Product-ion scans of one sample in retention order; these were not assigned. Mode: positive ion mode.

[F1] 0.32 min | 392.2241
149.023=26
150.027=14
167.034=2
308.154=9
310.170=37
326.165=3
328.181=100
346.191=31
351.197=6

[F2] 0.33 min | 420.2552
103.039=2
149.024=4
150.026=3
171.138=2
315.163=2
336.186=7
338.202=43
356.212=100
374.223=26
379.228=6

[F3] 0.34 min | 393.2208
89.061=2
149.023=5
150.027=5
307.136=15
309.152=27
311.167=32
325.146=2
327.163=9
328.182=3
329.178=100
347.188=29
352.194=7

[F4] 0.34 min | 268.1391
84.960=2
113.964=3
154.967=4
168.925=7
172.977=8
185.928=12
186.936=7
203.939=12
203.983=2
208.943=2
209.928=10
221.905=3
226.955=32
227.000=3
227.939=100
244.963=9
245.047=6
245.949=24
250.955=5

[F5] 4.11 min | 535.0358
86.097=4
104.053=5
120.081=9
142.069=9
144.084=10
147.077=4
173.129=3
182.944=3
183.952=6
184.187=3
188.074=91
203.103=9
204.106=6
215.093=3
244.130=10
259.971=5
260.979=3
278.990=4
293.959=21
301.981=38
302.989=100
304.352=3
319.991=4
347.968=15
348.976=45
485.593=3
528.310=3
535.036=56

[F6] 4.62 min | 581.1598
86.097=8
120.081=3
129.103=3
136.076=3
215.121=16
245.078=10
247.093=7
291.083=100
323.056=65
563.147=3
581.160=35

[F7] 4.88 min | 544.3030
86.097=100
132.102=4
157.097=42
157.134=3
171.113=4
173.092=4
183.149=22
185.092=30
185.129=3
185.165=8
187.144=4
199.181=4
201.087=8
201.123=7
211.144=12
213.160=8
215.140=3
227.176=3
229.119=9
243.134=6
247.128=4
280.165=4
284.197=3
298.176=14
314.172=3
326.172=6
413.200=14
457.267=3

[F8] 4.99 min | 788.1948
91.888=6
113.042=7
159.047=6
165.138=6
167.118=11
173.071=15
174.078=6
175.088=6
181.134=6
201.102=7
205.045=6
207.060=12
213.106=14
215.121=11
216.106=5
245.053=5
245.078=100
247.093=26
262.075=5
292.068=6
293.042=5
303.121=6
327.028=5
471.085=11
472.087=6
601.128=12
744.201=12
788.191=18

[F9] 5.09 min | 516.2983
86.097=74
120.081=4
132.102=6
143.118=96
159.092=4
169.098=4
171.113=62
173.129=4
183.150=4
187.108=63
187.143=3
197.165=6
199.180=4
201.123=4
204.069=9
214.155=5
215.103=20
215.139=4
229.119=5
231.171=14
254.150=4
268.165=6
272.125=3
284.198=4
286.140=100
286.173=5
357.213=30
385.207=20

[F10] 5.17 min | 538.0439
304.989=31
322.982=27
350.977=100

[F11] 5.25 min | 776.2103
77.936=6
77.958=5
80.077=5
80.977=5
159.092=11
173.071=55
188.071=5
197.130=7
199.087=13
200.094=64
228.090=6
233.075=10
243.184=5
251.103=31
251.128=5
261.069=54
263.106=11
293.042=100
293.072=9
295.058=15
311.724=11
311.753=9
311.783=6
411.810=6
545.153=70
589.143=37
596.546=5
776.207=7

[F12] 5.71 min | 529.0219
86.097=8
159.092=4
183.149=3
211.144=2
248.000=5
258.972=2
266.011=16
276.007=3
293.988=73
309.983=3
311.999=7
327.976=6
355.971=100
529.022=4

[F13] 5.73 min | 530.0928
86.097=3
159.092=4
178.032=3
208.043=5
293.989=2
294.991=3
315.029=11
325.014=12
343.024=100
355.971=3
356.974=5
512.080=3

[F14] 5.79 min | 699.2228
86.097=3
120.081=4
126.092=3
172.097=7
173.074=5
200.062=5
202.078=4
204.069=11
205.047=5
213.107=2
241.101=7
245.077=5
257.096=4
259.111=5
289.069=4
291.083=18
323.055=34
378.098=4
378.153=5
379.082=8
424.103=17
448.140=4
476.133=7
494.145=100
528.131=3
681.211=6
699.223=65

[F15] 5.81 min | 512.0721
86.097=3
173.070=5
174.079=2
188.071=2
200.095=4
210.113=2
226.090=2
230.067=2
231.059=6
232.066=4
242.051=2
260.061=3
261.070=12
293.041=30
307.037=3
311.054=4
325.013=100
325.068=63

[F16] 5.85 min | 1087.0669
248.003=2
266.012=5
268.009=5
293.988=48
294.993=3
295.987=31
309.984=3
310.991=3
311.999=5
313.999=3
327.975=5
329.975=3
355.971=100
356.976=14
357.969=77
358.978=4
420.901=4
543.038=12
545.037=12

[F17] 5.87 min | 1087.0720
103.936=2
266.012=7
278.339=2
293.988=49
294.992=3
295.986=28
311.998=4
312.991=3
313.996=4
327.976=3
329.975=4
355.971=100
356.975=14
357.969=83
358.978=4
374.912=2
420.901=4
543.038=10
543.462=2
545.035=9
631.947=2

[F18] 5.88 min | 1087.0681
77.932=4
99.123=5
142.125=5
293.988=35
295.986=25
355.972=100
356.975=19
357.969=74
374.910=5
543.038=12
545.033=11
705.609=5
859.820=5

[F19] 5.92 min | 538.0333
142.069=65
187.066=23
188.074=28
237.973=14
263.976=14
265.046=11
279.930=32
281.987=13
289.992=32
290.999=35
296.957=27
297.940=100
304.979=39
305.987=74
308.003=23
321.974=25
322.972=73
350.967=62
351.975=50
352.982=56
360.001=32
379.035=14
392.999=12
423.024=31
466.997=65
494.044=34
494.991=25
538.034=48

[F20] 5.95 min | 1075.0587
142.069=38
187.066=14
188.074=21
237.973=6
265.046=7
279.930=15
281.988=7
289.992=10
290.998=21
296.957=20
297.941=54
304.979=12
305.986=23
308.003=12
321.977=20
322.971=31
350.967=30
351.975=20
352.981=26
360.001=11
377.018=6
379.035=8
392.998=13
423.025=18
466.997=40
494.042=27
494.989=20
538.034=100

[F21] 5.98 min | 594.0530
160.063=6
173.071=20
174.079=4
175.087=3
188.074=4
201.102=10
206.051=5
233.074=3
261.069=21
262.077=43
265.046=5
276.072=5
293.041=18
297.019=2
326.021=100
327.029=51
343.024=7
406.986=88
513.088=3
514.096=10
594.053=5

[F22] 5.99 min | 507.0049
77.943=3
86.097=11
104.053=8
114.038=5
114.094=2
120.081=4
160.043=49
200.955=4
263.139=22
272.978=3
276.932=10
282.959=4
293.960=3
294.943=6
301.981=100
302.989=20
311.739=4
311.769=5
311.798=5
313.980=4
319.994=12
329.961=3
343.007=4
347.968=29
348.006=3
348.977=14
461.000=7
507.005=54

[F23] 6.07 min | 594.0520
77.932=4
86.097=8
89.060=4
89.959=3
120.081=5
159.091=8
160.063=8
173.071=20
174.078=5
188.073=5
201.102=11
206.051=4
261.069=25
262.077=36
265.047=4
280.032=4
293.041=16
301.153=5
308.101=4
311.708=4
311.739=7
311.769=6
326.021=92
327.029=55
343.023=7
406.986=100
514.097=9
594.051=5

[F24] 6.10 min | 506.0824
265.989=26
283.999=20
291.038=11
303.038=5
319.015=100
337.026=30
435.045=10
460.094=4
506.082=70

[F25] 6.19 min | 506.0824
86.097=11
89.060=2
142.999=2
265.988=25
283.999=18
291.036=12
303.038=6
319.015=100
337.026=28
435.045=13
504.189=2
506.082=92

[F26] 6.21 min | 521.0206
86.097=4
105.070=4
109.958=3
119.016=5
120.081=11
128.053=15
130.069=7
174.059=100
208.060=9
209.064=8
259.971=3
276.932=11
278.989=4
293.959=13
294.942=7
301.981=80
302.988=84
311.794=6
311.823=5
313.980=7
318.976=3
319.991=9
347.968=31
348.976=36
349.974=4
410.478=3
475.015=6
521.020=57

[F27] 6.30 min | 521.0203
119.016=3
128.053=10
130.069=5
174.058=100
182.943=3
183.951=7
201.962=3
234.975=2
259.970=5
260.978=4
272.978=3
276.931=8
277.981=3
278.989=3
282.960=3
293.958=14
294.942=8
300.971=3
301.981=87
302.989=83
313.980=5
319.994=9
329.958=3
347.968=31
348.976=36
475.014=7
477.029=4
521.020=67

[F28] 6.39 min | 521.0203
77.946=3
77.950=3
77.955=4
86.097=5
105.070=5
128.053=9
130.070=3
174.058=100
183.952=6
234.974=3
259.971=3
276.933=6
277.983=3
278.989=4
282.960=5
293.959=10
294.944=9
301.981=93
302.989=84
311.780=4
311.814=6
311.844=4
319.991=13
347.969=34
348.977=32
475.014=5
477.031=3
521.020=65

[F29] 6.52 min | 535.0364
120.081=5
142.069=11
144.084=8
183.952=9
188.074=78
201.962=2
259.970=4
260.979=4
276.932=3
277.981=3
278.989=4
293.958=18
294.943=3
301.981=34
302.989=100
313.981=2
319.991=3
347.969=14
348.977=44
535.036=40

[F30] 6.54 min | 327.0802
86.061=8
95.017=4
103.022=39
112.022=12
114.038=5
130.033=7
137.006=6
142.032=10
144.048=4
156.048=4
158.009=24
173.072=6
176.020=3
178.032=10
180.048=17
190.032=82
205.043=3
208.044=3
222.006=3
224.021=8
231.060=4
261.070=5
263.085=10
277.047=10
291.199=4
295.057=100
309.072=45
327.084=24

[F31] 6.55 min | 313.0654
114.038=6
142.032=17
154.032=2
173.071=7
176.020=6
178.032=4
180.048=2
190.032=100
207.059=2
208.043=8
224.020=4
248.901=4
249.069=3
261.069=4
277.047=2
295.057=91
313.068=27

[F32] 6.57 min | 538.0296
142.069=8
143.072=4
144.065=3
144.084=10
145.088=4
146.080=4
183.952=8
184.954=4
188.074=82
189.077=43
190.069=35
191.073=16
260.975=5
278.986=4
293.958=7
294.962=8
295.954=13
296.958=12
301.980=16
302.987=71
303.992=80
304.984=41
305.988=39
348.975=17
349.979=25
350.971=34
351.975=41
538.035=100

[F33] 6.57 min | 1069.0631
142.069=8
144.084=9
188.074=90
259.970=4
260.978=3
276.932=3
277.981=3
278.988=2
293.958=20
294.941=2
301.981=29
302.989=52
313.981=2
319.994=3
347.969=12
348.976=34
535.036=100

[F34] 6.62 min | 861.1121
77.969=3
142.069=3
144.084=6
188.074=65
293.959=13
301.980=19
302.989=45
311.872=5
311.929=3
347.970=11
348.977=32
492.778=3
534.952=5
535.036=100
611.915=2

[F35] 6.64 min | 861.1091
77.969=5
128.028=5
142.067=5
144.084=7
188.074=67
267.069=4
293.958=13
301.981=19
302.989=45
311.856=6
311.885=7
347.969=9
348.976=23
535.036=100

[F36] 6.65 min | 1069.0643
102.138=2
142.068=7
144.084=6
188.074=77
260.978=3
277.983=2
278.989=4
293.959=15
294.944=3
301.981=23
302.954=2
302.989=42
303.021=4
311.857=2
311.887=4
319.993=5
347.969=11
348.977=30
511.129=2
534.953=5
535.036=100
726.742=3
765.691=2
979.020=2

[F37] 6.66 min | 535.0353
142.069=9
144.084=9
183.952=8
188.074=93
201.962=2
259.970=5
260.978=4
276.931=3
277.981=2
278.989=3
293.958=19
294.942=3
301.981=35
302.989=100
313.981=3
319.993=3
347.968=14
348.976=50
535.035=51

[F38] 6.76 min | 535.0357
119.016=2
142.069=10
144.084=10
183.952=7
188.074=91
201.962=2
259.970=4
260.978=4
276.932=3
277.980=3
278.989=4
293.958=19
294.942=3
301.981=34
302.989=100
313.981=2
319.994=4
347.968=16
348.976=49
535.036=51

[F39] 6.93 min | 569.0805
98.006=4
107.061=4
116.017=4
125.017=4
137.006=3
139.033=3
150.025=11
151.033=24
157.997=3
178.032=38
179.040=3
183.004=18
190.032=100
191.040=5
201.016=4
213.015=18
214.023=3
222.006=7
224.020=15
275.033=5
294.071=7
328.057=87
330.074=7
360.029=3
379.059=3
505.081=3
551.072=18
569.081=32

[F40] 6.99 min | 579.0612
100.022=6
249.961=7
272.978=3
277.939=66
288.974=6
295.950=18
305.961=2
306.986=8
307.950=23
332.982=4
361.985=3
391.995=13
393.003=100
547.036=10
579.060=14

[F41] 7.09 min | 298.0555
100.022=3
112.022=12
113.025=6
114.018=11
115.021=5
116.017=5
118.012=4
130.032=5
131.036=4
132.028=4
137.005=3
138.009=4
139.001=4
140.005=3
160.004=11
161.009=12
178.016=4
179.035=4
180.048=4
181.051=19
182.043=6
183.047=14
190.033=3
191.035=7
193.032=3
227.019=3
280.044=5
298.055=100

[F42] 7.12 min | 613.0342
203.027=8
219.989=27
229.043=2
261.015=15
307.021=100

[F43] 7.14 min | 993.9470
282.997=18
284.005=26
327.995=13
380.924=2
382.922=100
599.948=2
643.937=4
687.924=2

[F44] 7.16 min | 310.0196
86.990=1
88.986=1
105.001=1
106.997=1
143.974=2
144.977=1
203.027=3
204.031=11
205.022=3
206.026=9
220.992=3
221.984=16
222.987=48
230.046=3
232.042=2
262.018=2
263.011=3
264.014=37
266.029=3
310.020=100

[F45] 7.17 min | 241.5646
85.011=3
100.022=3
101.006=23
102.038=5
114.038=7
119.017=22
120.045=5
127.045=3
137.006=2
142.032=18
142.069=99
143.072=3
154.032=4
161.071=4
173.072=10
176.020=5
177.956=3
178.032=4
188.074=55
189.078=3
190.032=100
191.036=5
207.059=3
211.090=8
222.004=2
224.020=5

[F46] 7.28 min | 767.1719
81.071=5
102.012=3
102.858=3
113.041=5
154.032=3
161.071=10
173.071=5
180.048=6
186.058=7
190.032=100
200.074=9
205.043=17
207.059=14
212.074=32
222.004=5
251.728=4
295.057=11
311.845=7
311.874=5
311.903=4
363.085=19
365.099=49
574.112=4
648.114=68
767.180=8

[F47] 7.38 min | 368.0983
126.055=1
172.061=4
182.064=1
183.067=1
184.059=1
190.032=1
191.036=2
192.027=1
193.031=2
200.074=5
201.077=6
202.069=5
203.073=5
212.074=8
213.077=14
214.069=8
215.073=11
248.057=3
249.061=4
368.099=100

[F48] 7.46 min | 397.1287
82.962=2
83.050=9
99.027=4
113.042=4
120.044=3
121.029=26
121.979=3
138.055=5
173.071=6
180.048=10
186.059=6
190.032=100
200.074=5
204.048=4
204.068=4
207.060=4
212.074=32
214.035=4
218.086=8
230.081=10
244.101=18
358.666=3
365.099=35
379.115=20
397.126=83

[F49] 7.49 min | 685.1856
124.911=2
135.011=5
158.064=5
172.097=4
178.032=2
188.075=4
190.032=100
191.041=6
192.048=3
204.069=60
206.050=5
222.004=13
224.021=8
231.061=4
259.111=4
261.070=4
274.057=4
275.033=9
291.083=13
293.042=24
295.057=27
325.068=3
395.111=9
482.124=5
498.119=40
567.144=3
568.163=9
685.183=17

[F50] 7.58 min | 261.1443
110.855=4
141.978=6
191.174=5
261.144=100

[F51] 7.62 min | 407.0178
75.006=3
178.031=3
185.950=3
241.994=2
258.999=4
260.003=9
287.015=4
288.003=4
289.009=7
303.974=4
304.967=28
305.969=100
327.044=3
329.038=3
361.012=14
363.030=7
407.018=61

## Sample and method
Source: Escherichia coli
Instrument: Q Exactive
Study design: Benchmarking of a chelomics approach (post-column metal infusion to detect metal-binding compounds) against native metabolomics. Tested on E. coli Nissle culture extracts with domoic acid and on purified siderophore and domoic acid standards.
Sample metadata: treatment: domoic acid; strain: Nissle; material: culture extract; method: with iron addition
Study: 01212021 Chelomics-versus-native-metabolomics benchmarking data
